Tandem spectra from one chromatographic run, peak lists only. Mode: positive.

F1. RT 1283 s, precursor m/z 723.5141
add_peak(184.1560, 0.08)
add_peak(185.1831, 0.09)
add_peak(186.1053, 0.05)
add_peak(599.5583, 0.65)
add_peak(603.6694, 0.13)
add_peak(625.5707, 1.00)
add_peak(664.3824, 0.30)
add_peak(679.5005, 0.04)
add_peak(680.5220, 0.07)
add_peak(705.7701, 0.04)
add_peak(706.4982, 0.19)

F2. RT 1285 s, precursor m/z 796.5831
add_peak(184.0788, 0.08)
add_peak(613.6234, 0.21)
add_peak(655.6663, 0.06)
add_peak(737.6569, 1.00)
add_peak(738.2839, 0.36)

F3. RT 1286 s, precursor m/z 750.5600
add_peak(184.1590, 1.00)
add_peak(185.1178, 0.33)
add_peak(186.1289, 0.21)
add_peak(364.4314, 0.30)
add_peak(387.4231, 0.25)
add_peak(390.3668, 0.24)
add_peak(392.4028, 0.20)
add_peak(470.3386, 0.08)
add_peak(604.0247, 0.10)
add_peak(607.5244, 0.08)
add_peak(609.4481, 0.25)
add_peak(626.5969, 0.30)
add_peak(652.6646, 0.16)
add_peak(663.5553, 0.57)
add_peak(691.6979, 0.22)
add_peak(707.1193, 0.18)
add_peak(707.7208, 0.35)
add_peak(721.4779, 0.30)

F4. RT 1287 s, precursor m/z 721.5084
add_peak(133.0860, 0.06)
add_peak(184.0740, 1.00)
add_peak(185.0775, 0.45)
add_peak(186.0781, 0.48)
add_peak(187.0823, 0.11)
add_peak(247.2064, 0.05)
add_peak(291.2323, 0.05)
add_peak(551.3273, 0.04)
add_peak(607.3896, 0.05)

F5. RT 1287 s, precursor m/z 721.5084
add_peak(177.1335, 0.06)
add_peak(183.9936, 0.79)
add_peak(185.0798, 0.36)
add_peak(186.1200, 0.36)
add_peak(187.0931, 0.12)
add_peak(335.2562, 0.06)
add_peak(481.3288, 0.06)
add_peak(482.4518, 0.07)
add_peak(579.3794, 0.09)
add_peak(580.9178, 0.06)
add_peak(581.5812, 0.09)
add_peak(598.6843, 0.12)
add_peak(607.5356, 0.04)
add_peak(663.4490, 0.66)
add_peak(679.5486, 0.27)
add_peak(704.0759, 0.06)
add_peak(705.4462, 1.00)

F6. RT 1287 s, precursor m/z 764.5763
add_peak(102.1280, 0.36)
add_peak(146.9823, 0.09)
add_peak(184.0739, 1.00)
add_peak(185.0771, 0.15)
add_peak(186.0782, 0.06)
add_peak(280.3026, 0.05)
add_peak(359.2597, 0.07)
add_peak(387.2910, 0.27)

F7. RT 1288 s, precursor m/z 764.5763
add_peak(183.9970, 0.50)
add_peak(185.0757, 0.06)
add_peak(280.2901, 0.08)
add_peak(359.2920, 0.21)
add_peak(361.3231, 0.07)
add_peak(378.2834, 1.00)
add_peak(387.3699, 0.49)
add_peak(392.2836, 0.10)
add_peak(404.3508, 0.19)
add_peak(406.2735, 0.63)
add_peak(462.4243, 0.05)
add_peak(604.6592, 0.06)
add_peak(623.7162, 0.05)
add_peak(639.6717, 0.13)
add_peak(640.6660, 0.39)
add_peak(663.4829, 0.05)
add_peak(734.2368, 0.10)
add_peak(746.5824, 0.33)

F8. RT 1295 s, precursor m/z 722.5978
add_peak(184.0739, 1.00)
add_peak(185.0774, 0.25)
add_peak(186.0782, 0.11)

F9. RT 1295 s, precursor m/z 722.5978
add_peak(184.0424, 1.00)
add_peak(185.0378, 0.27)
add_peak(186.0504, 0.11)

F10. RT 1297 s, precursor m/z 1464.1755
add_peak(720.6324, 1.00)
add_peak(721.6665, 0.79)
add_peak(734.7069, 0.09)
add_peak(735.7074, 0.07)
add_peak(744.6105, 0.60)
add_peak(745.6687, 0.58)
add_peak(758.6467, 0.09)
add_peak(759.7808, 0.11)
add_peak(927.8577, 0.06)
add_peak(928.7574, 0.07)
add_peak(1406.2550, 0.07)

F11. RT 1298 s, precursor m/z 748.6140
add_peak(184.0621, 1.00)
add_peak(185.0231, 0.23)
add_peak(186.0434, 0.07)
add_peak(386.3439, 0.05)
add_peak(607.5097, 0.10)
add_peak(705.5040, 0.78)

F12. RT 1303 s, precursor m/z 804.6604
add_peak(120.9663, 0.26)
add_peak(146.9822, 0.22)
add_peak(164.0089, 0.49)
add_peak(184.0737, 1.00)
add_peak(185.0771, 0.21)
add_peak(186.0789, 0.15)
add_peak(355.3224, 0.10)
add_peak(385.2715, 0.09)
add_peak(386.2772, 0.19)
add_peak(387.2813, 0.11)
add_peak(460.2118, 0.07)
add_peak(464.3515, 0.12)
add_peak(550.8755, 0.07)
add_peak(641.5517, 0.16)
add_peak(663.5327, 0.96)
add_peak(673.9490, 0.06)
add_peak(745.5197, 0.17)
add_peak(761.5205, 0.15)

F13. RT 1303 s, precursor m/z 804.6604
add_peak(184.1453, 0.12)
add_peak(385.2797, 0.11)
add_peak(386.2952, 0.10)
add_peak(387.2510, 0.06)
add_peak(390.3715, 0.06)
add_peak(418.4285, 0.25)
add_peak(419.3466, 0.18)
add_peak(420.3602, 0.11)
add_peak(464.3874, 0.14)
add_peak(605.5989, 0.10)
add_peak(619.5073, 0.09)
add_peak(663.5922, 0.99)
add_peak(664.5526, 0.07)
add_peak(745.5345, 0.51)
add_peak(746.5650, 0.16)
add_peak(761.4500, 1.00)
add_peak(762.6113, 0.07)
add_peak(786.6514, 0.12)

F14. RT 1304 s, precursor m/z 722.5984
add_peak(184.0738, 1.00)
add_peak(185.0774, 0.28)
add_peak(186.0781, 0.11)

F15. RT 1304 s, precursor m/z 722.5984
add_peak(184.0406, 1.00)
add_peak(185.0549, 0.30)
add_peak(186.0525, 0.14)
add_peak(705.5936, 0.10)

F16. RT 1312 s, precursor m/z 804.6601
add_peak(390.3354, 1.00)
add_peak(415.3436, 0.58)
add_peak(663.5791, 0.10)
add_peak(786.7321, 0.17)

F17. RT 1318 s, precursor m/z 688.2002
add_peak(91.0576, 0.20)
add_peak(149.0455, 0.28)
add_peak(221.0847, 0.18)
add_peak(225.0430, 0.23)
add_peak(227.0406, 0.20)
add_peak(241.0922, 0.21)
add_peak(301.0594, 0.21)
add_peak(343.0164, 0.26)
add_peak(357.0688, 0.52)
add_peak(358.0688, 0.22)
add_peak(359.0273, 0.29)
add_peak(359.0662, 0.19)
add_peak(360.0305, 0.33)
add_peak(361.0271, 1.00)
add_peak(362.0269, 0.42)
add_peak(363.0259, 0.40)
add_peak(431.0878, 0.32)
add_peak(433.0867, 0.26)

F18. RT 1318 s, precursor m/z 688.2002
add_peak(341.1524, 0.05)
add_peak(342.1198, 0.05)
add_peak(343.0691, 0.29)
add_peak(344.1038, 0.09)
add_peak(345.0986, 0.10)
add_peak(355.1230, 0.04)
add_peak(356.2269, 0.08)
add_peak(357.1463, 0.19)
add_peak(358.1484, 0.11)
add_peak(359.1194, 0.11)
add_peak(429.1190, 0.16)
add_peak(430.1380, 0.35)
add_peak(431.1400, 1.00)
add_peak(432.1591, 0.63)
add_peak(433.1286, 0.99)

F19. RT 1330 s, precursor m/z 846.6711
add_peak(184.0817, 0.27)
add_peak(578.4726, 0.07)
add_peak(661.6300, 0.16)
add_peak(785.9110, 0.05)
add_peak(786.7093, 0.15)
add_peak(788.5973, 1.00)

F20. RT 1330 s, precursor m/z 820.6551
add_peak(184.1019, 0.22)
add_peak(504.4730, 0.11)
add_peak(506.5513, 0.08)
add_peak(532.4885, 0.08)
add_peak(635.7258, 0.05)
add_peak(637.7023, 0.05)
add_peak(665.5953, 0.08)
add_peak(678.7106, 0.13)
add_peak(679.7798, 0.15)
add_peak(760.8067, 0.12)
add_peak(761.6545, 1.00)
add_peak(762.7837, 0.62)
add_peak(776.7827, 0.05)
add_peak(803.0298, 0.05)

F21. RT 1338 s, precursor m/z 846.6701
add_peak(661.7050, 0.23)
add_peak(705.7512, 0.73)
add_peak(788.6769, 1.00)

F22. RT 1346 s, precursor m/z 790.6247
add_peak(184.0737, 1.00)
add_peak(185.0773, 0.20)
add_peak(186.0781, 0.05)
add_peak(506.2619, 0.04)

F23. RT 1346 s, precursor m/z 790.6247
add_peak(184.0130, 1.00)
add_peak(185.0139, 0.22)
add_peak(186.0130, 0.06)
add_peak(441.2921, 0.07)
add_peak(506.2449, 0.23)
add_peak(508.3101, 0.04)
add_peak(746.5714, 0.06)
add_peak(747.5524, 0.13)

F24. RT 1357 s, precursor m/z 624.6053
add_peak(249.1522, 0.20)
add_peak(283.3016, 0.26)
add_peak(297.2545, 0.18)
add_peak(315.3265, 0.25)
add_peak(331.3962, 0.20)
add_peak(338.4017, 0.44)
add_peak(339.3812, 0.25)
add_peak(340.2966, 0.17)
add_peak(356.3542, 0.13)
add_peak(357.7092, 0.15)
add_peak(358.3863, 0.17)
add_peak(530.0192, 0.12)
add_peak(548.4918, 0.97)
add_peak(564.5718, 0.23)
add_peak(566.4485, 1.00)
add_peak(605.4761, 0.20)
add_peak(606.6299, 0.51)
add_peak(607.5164, 0.17)

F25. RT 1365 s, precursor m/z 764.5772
add_peak(95.0859, 0.05)
add_peak(120.9665, 0.21)
add_peak(145.9984, 0.05)
add_peak(164.0090, 0.31)
add_peak(184.0739, 0.18)
add_peak(185.0773, 0.04)
add_peak(250.2538, 0.10)
add_peak(262.2538, 1.00)
add_peak(264.2696, 0.06)
add_peak(279.2693, 0.08)
add_peak(280.2644, 0.11)
add_peak(481.2700, 0.06)
add_peak(586.5919, 0.04)
add_peak(601.5565, 0.10)
add_peak(602.5908, 0.05)
add_peak(623.5400, 0.11)
add_peak(721.5163, 0.30)

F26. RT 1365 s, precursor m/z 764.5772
add_peak(184.0792, 0.05)
add_peak(262.3049, 0.33)
add_peak(386.2761, 0.05)
add_peak(584.6854, 0.46)
add_peak(586.7336, 0.07)
add_peak(602.6743, 0.18)
add_peak(623.6240, 0.07)
add_peak(641.6636, 0.05)
add_peak(721.6051, 1.00)
add_peak(722.3174, 0.06)

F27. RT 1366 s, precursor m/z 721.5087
add_peak(95.0858, 0.04)
add_peak(120.9660, 0.07)
add_peak(184.0736, 1.00)
add_peak(185.0778, 0.12)
add_peak(623.5324, 0.05)

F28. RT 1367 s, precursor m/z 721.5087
add_peak(184.0041, 1.00)
add_peak(185.0860, 0.18)
add_peak(364.3602, 0.08)
add_peak(437.1682, 0.17)
add_peak(465.2885, 0.08)
add_peak(467.2740, 0.08)
add_peak(481.2178, 0.40)
add_peak(576.5260, 0.04)
add_peak(578.7693, 0.07)
add_peak(579.7007, 0.10)
add_peak(580.5744, 0.36)
add_peak(597.6622, 0.11)
add_peak(601.4631, 0.91)
add_peak(623.5599, 0.93)
add_peak(639.2274, 0.04)
add_peak(661.4055, 0.05)
add_peak(663.3367, 0.06)
add_peak(703.8421, 0.10)

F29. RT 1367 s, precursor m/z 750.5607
add_peak(120.9665, 0.07)
add_peak(164.0085, 0.08)
add_peak(184.0739, 1.00)
add_peak(185.0775, 0.30)
add_peak(186.0784, 0.13)
add_peak(609.5154, 0.04)
add_peak(707.5000, 0.08)

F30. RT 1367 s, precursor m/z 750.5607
add_peak(183.9943, 1.00)
add_peak(185.0235, 0.25)
add_peak(186.0172, 0.08)
add_peak(364.2888, 0.06)
add_peak(390.3557, 0.04)
add_peak(603.4390, 0.08)
add_peak(604.6052, 0.05)
add_peak(609.5430, 0.14)
add_peak(625.5928, 0.16)
add_peak(626.5933, 0.19)
add_peak(663.3648, 0.15)
add_peak(689.6968, 0.05)
add_peak(706.8408, 0.09)
add_peak(707.5061, 0.75)
add_peak(732.6285, 0.06)

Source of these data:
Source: Homo sapiens
MS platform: LTQ Orbitrap Velos
Study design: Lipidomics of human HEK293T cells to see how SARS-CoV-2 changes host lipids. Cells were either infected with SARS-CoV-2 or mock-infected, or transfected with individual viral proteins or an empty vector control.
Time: 48 h
Strain: HEK293T
Treatment: viral protein orf8 plasmid
Material: cells
Study: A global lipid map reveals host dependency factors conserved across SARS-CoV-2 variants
